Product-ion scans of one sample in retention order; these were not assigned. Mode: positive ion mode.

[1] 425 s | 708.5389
172.1085|46
184.1094|53
192.1167|53
296.2106|43
307.1036|56
324.2134|41
363.1765|67
376.8269|44
383.1438|125
439.1964|496
440.2010|157
488.3651|68
495.2635|811
496.2647|176
497.2748|82
498.2750|58
551.3268|999
551.6334|22
552.3250|298
561.4543|36
607.3911|469
608.3890|262
609.3964|29
663.4565|263
664.4396|135
705.5280|39
705.9306|41
706.5023|39

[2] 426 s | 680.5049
147.1164|55
161.1345|76
171.1316|55
227.2031|61
237.2656|46
307.1115|55
327.0865|63
338.3573|38
339.3402|124
383.1399|143
439.2109|336
440.2021|103
441.2407|40
443.9409|67
495.2632|936
496.2668|250
497.2820|99
535.6889|80
539.6794|71
547.6305|46
549.3541|27
551.3276|588
552.3419|241
553.3369|124
605.9765|48
607.1168|36
607.3881|999
608.3978|336
609.4257|34
663.4531|225
664.1455|50
664.4690|57
665.4871|40
666.2991|80
677.4708|55

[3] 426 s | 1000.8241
334.1820|22
339.0938|22
342.2585|20
363.1740|24
439.2016|103
440.2061|58
486.9716|26
495.2623|819
496.2637|218
497.2723|85
528.1915|25
530.6407|35
537.3813|23
541.3540|22
551.3256|595
552.3302|382
553.3420|44
607.3909|818
608.3936|412
609.3975|54
610.4092|34
663.4554|999
664.4540|406
665.4551|87
815.5601|28
825.4923|23

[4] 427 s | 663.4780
147.1139|20
251.0411|34
307.1086|56
327.0788|127
328.0880|28
363.1700|39
383.1428|249
384.1482|82
439.2026|457
440.2055|143
441.2070|37
495.2676|999
496.2721|309
497.2723|64
498.2607|26
551.3273|763
552.3295|130
607.3970|236
608.3868|57
609.4126|23

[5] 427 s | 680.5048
147.1169|83
302.1430|80
307.1122|122
308.1220|56
311.2965|61
338.3208|66
339.3650|51
383.1452|319
384.1398|73
439.2043|582
440.2017|166
492.5502|34
495.2637|999
496.2562|229
496.5362|39
499.0596|88
538.3792|71
549.7078|51
551.3240|750
552.3370|336
553.3234|58
553.4501|54
607.3884|840
607.6232|49
608.3970|378
609.4445|54
629.2528|90
663.4494|290
663.5895|63
664.4655|161
665.4438|158
678.4493|46

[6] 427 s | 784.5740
122.0975|999
123.0981|426
124.0871|189
298.2336|42
374.2590|67
471.4993|46
495.2650|77
497.2572|69
510.0121|52
551.3316|48
607.4622|27

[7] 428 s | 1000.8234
313.3579|75
327.1017|41
335.2421|59
337.0909|47
337.2377|45
338.3448|79
340.2033|41
340.3937|148
341.2643|51
341.3862|59
342.2597|67
439.1930|116
440.2369|28
486.2141|61
488.2401|61
494.8909|32
495.2629|615
496.2644|335
497.2769|59
538.3939|51
551.3282|593
552.3334|252
553.3419|39
554.3203|57
607.3929|621
608.3855|209
609.4032|91
610.4012|67
663.4498|999
664.0804|37
664.4598|380
665.4883|32
666.4661|47
685.4716|35
686.4250|41

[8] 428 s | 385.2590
83.0845|21
102.0116|234
103.0212|27
104.0109|41
118.9746|107
160.9954|426
161.9939|60
162.9894|24
214.1481|26
231.1020|29
273.1210|999
274.1243|89
275.1156|60
383.3329|28

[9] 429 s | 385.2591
102.0143|129
118.9740|79
160.9954|607
162.0005|55
162.9946|41
273.1219|999
274.1223|150
275.1161|96

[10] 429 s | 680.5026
140.0903|81
147.1167|92
164.0118|81
254.2404|72
261.1674|66
282.2502|109
297.2764|55
303.3071|72
307.1154|107
308.1328|81
327.0897|109
363.1700|72
383.1439|179
384.1259|60
439.2021|778
440.2044|300
495.2690|999
496.2654|354
497.2564|78
520.3264|75
551.3299|685
552.3257|391
553.3536|52
607.3912|587
608.3917|380
663.4603|300
664.4661|170
677.4951|72

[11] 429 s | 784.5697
122.0982|999
123.0929|89
124.0959|153
272.1689|82
385.2433|69
386.2525|42
402.2873|36
475.4098|36
495.2693|144
496.2436|42
525.4131|49
551.3281|47
552.3254|42
607.4013|65

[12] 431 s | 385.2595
102.0134|379
118.9754|105
132.9930|22
160.9955|664
161.9964|122
162.9914|51
273.1209|999
274.1210|174
275.1161|92
317.2848|21
380.2005|24

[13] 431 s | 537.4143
223.1291|766
293.1693|194
313.2783|417
369.1933|543
375.3071|184
382.3039|281
533.3025|272
534.3679|262
535.3887|999

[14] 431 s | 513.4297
105.0076|894
115.0225|683
122.0973|999
143.0146|867
215.0721|710
254.1182|552
260.1588|710
345.1542|657
378.2394|894
483.3782|815
510.4637|605
510.6879|500

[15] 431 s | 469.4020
163.1394|585
172.1196|428
258.0452|328
286.0320|999
289.2860|271
335.0570|385
341.2928|399
421.3388|271
427.3026|328
451.3453|271
467.1677|214
467.3651|342

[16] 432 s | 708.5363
147.1244|58
233.1214|45
256.0321|56
288.1921|69
309.3085|60
327.1010|76
359.0636|69
362.0288|74
363.1819|45
363.3277|45
383.1331|100
384.1596|40
439.2056|314
440.2042|85
441.1973|78
485.1175|60
495.2654|999
496.2644|185
497.2661|112
535.3947|56
550.6486|56
551.3246|678
552.3223|140
553.3286|91
603.8979|49
604.2629|42
607.3898|676
608.3878|221
609.4108|42
663.4427|143
664.4598|277
665.4559|54
691.9791|62
705.5085|51

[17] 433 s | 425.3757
111.1164|142
123.0931|135
160.1099|96
204.0572|100
394.1111|196
407.2946|319
408.3013|200
422.3364|85
423.3272|999

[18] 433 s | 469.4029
91.0580|425
127.9920|553
172.1099|957
189.0385|553
211.1098|510
240.2814|510
258.1902|447
270.2494|616
369.3812|404
450.3736|510
467.3793|999

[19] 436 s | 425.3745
202.1336|20
246.2257|22
312.1976|23
349.2079|26
351.2394|31
363.2929|24
365.2487|22
391.2505|22
407.2964|88
408.3038|48
422.3130|29
423.3279|999

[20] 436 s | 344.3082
174.0887|104
189.1083|87
230.1519|164
230.2604|132
231.1598|160
232.1600|115
244.1696|237
245.1716|90
246.1857|97
258.1893|73
314.2457|164
315.2458|97
328.2656|999
329.2762|682
330.2703|223
331.2870|101
341.3912|153
342.2356|87

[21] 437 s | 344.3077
123.0928|74
174.1221|62
189.1106|49
202.1218|53
216.1398|62
230.1529|116
231.1577|90
232.1694|74
244.1660|97
245.1763|46
246.1754|58
258.1792|69
286.2143|160
288.2363|65
296.3328|53
314.2514|238
315.2414|99
328.2643|999
329.2705|606
330.2716|160
341.3816|46
342.2366|160

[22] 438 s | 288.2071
146.0578|91
147.0674|120
159.0787|78
172.0676|136
175.0635|834
176.0617|264
186.0568|850
187.0626|165
188.0709|144
200.1013|132
214.1298|87
286.1793|999

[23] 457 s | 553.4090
130.1566|38
162.0669|32
196.8283|44
263.1989|88
264.2100|39
286.1728|57
298.3459|38
312.1784|51
313.1827|999
314.1788|403
315.1900|91
316.1738|42
415.3557|42
550.6346|384
551.4277|58
551.6199|102

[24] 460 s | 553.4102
199.0971|101
263.1905|91
284.2135|118
288.1969|104
298.3438|98
313.1830|999
314.1782|131
315.1812|151
357.0620|104
485.3428|64
541.4891|64
548.8260|64
550.6265|626
551.3881|71
551.6411|182

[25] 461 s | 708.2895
147.1246|29
173.1284|44
185.1319|30
207.1178|33
208.9380|40
265.1070|62
279.1176|34
290.9258|30
294.9914|37
299.0235|59
301.0288|44
306.2339|27
315.0525|50
317.0348|56
333.0392|115
343.0382|46
377.0631|36
383.0796|60
387.0674|30
399.1036|58
415.1150|56
417.1179|41
433.1238|79
512.3896|30
611.1910|39
651.2045|95
652.2119|67
653.2146|53
654.2141|36
667.2402|999
668.2481|333
669.2365|379
670.2424|138
671.2482|46
685.2612|32
687.2321|30

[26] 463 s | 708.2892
255.0753|70
289.9164|84
291.2093|87
299.0329|64
316.0385|93
317.0562|154
329.0420|73
333.0423|102
334.0208|70
335.0351|81
365.8851|67
383.0836|128
386.0910|70
405.0292|73
415.0968|99
416.1234|64
416.2664|87
433.1291|84
437.1872|75
454.4671|67
477.1830|96
479.0876|78
531.1872|67
596.1718|70
611.2375|75
613.1458|107
643.5325|67
651.2000|110
652.2041|110
653.2156|128
667.2424|999
668.2354|354
669.2377|465
670.2212|195
685.2581|93
705.5540|84

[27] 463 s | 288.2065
134.0689|187
175.0634|485
176.0674|104
183.0741|160
186.0603|999
187.0593|229
188.0687|361
198.0963|180
200.0702|284
202.0857|194
203.0928|153
214.1300|215
286.1824|506

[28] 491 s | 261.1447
119.0807|136
132.0830|171
146.0593|164
147.0665|200
175.0616|999
176.0673|228
186.0520|143
188.0657|257
189.0811|200
190.1519|193
200.1955|178

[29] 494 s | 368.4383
69.0685|353
71.0851|376
114.0576|423
167.0542|258
170.0829|494
284.2968|999
285.3104|306
354.4048|329
366.3716|306

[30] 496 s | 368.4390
285.2913|999

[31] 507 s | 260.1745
162.0585|130
172.0753|179
174.0542|239
175.0669|999
186.0521|141
187.1055|168
189.0811|119
190.0904|201
216.1203|103
246.1346|109
258.1476|168

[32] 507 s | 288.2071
129.0244|175
146.0599|285
147.0703|272
154.0697|145
163.0580|96
175.0625|570
176.0742|101
186.0569|881
188.0775|311
189.0724|140
199.1328|114
257.1756|105
262.1467|92
268.1770|105
272.1371|110
286.1782|999

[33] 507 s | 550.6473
156.0778|177
186.0781|196
298.3472|999
300.3613|289
511.3938|177
512.3942|159
547.5159|215
548.4818|243

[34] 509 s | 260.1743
133.0592|201
147.0703|233
160.0444|223
172.0754|147
173.0718|147
174.0627|195
175.0591|999
183.0820|125
186.0666|114
188.0659|103
189.0812|179
190.0937|163
213.0858|163
245.1157|119
258.1513|201

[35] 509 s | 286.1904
130.0619|174
134.0684|163
146.0595|163
147.0585|122
159.0782|163
172.0838|348
175.0616|906
184.0752|174
186.0581|999
188.0744|929
189.0637|186
198.0909|145
202.0849|360
211.0900|151
218.1209|151
270.1849|122
271.2442|163
284.3251|145

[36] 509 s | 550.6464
215.1470|333
272.1687|366
298.3418|999
299.3321|483
309.3198|416
343.2386|349
345.1306|349
376.0609|449
379.2939|333
500.5122|400
507.3723|416
508.3572|516
509.3637|283
511.3834|682
527.4017|483
532.7434|433
547.4525|366
548.4074|400
548.6088|816
548.8553|383

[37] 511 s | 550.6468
276.8147|475
286.1825|312
298.3465|999
299.2682|262
300.3608|312
445.2849|312
465.2350|312
503.4245|475
548.6900|300

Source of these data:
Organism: Pseudomonas aeruginosa
Mass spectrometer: microTOF LC
Study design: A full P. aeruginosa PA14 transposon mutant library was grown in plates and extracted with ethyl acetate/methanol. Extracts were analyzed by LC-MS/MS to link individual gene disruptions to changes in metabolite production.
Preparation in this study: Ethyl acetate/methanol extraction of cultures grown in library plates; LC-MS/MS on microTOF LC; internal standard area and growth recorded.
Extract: ethyl acetate/methanol
Strain: PA14
Genotype: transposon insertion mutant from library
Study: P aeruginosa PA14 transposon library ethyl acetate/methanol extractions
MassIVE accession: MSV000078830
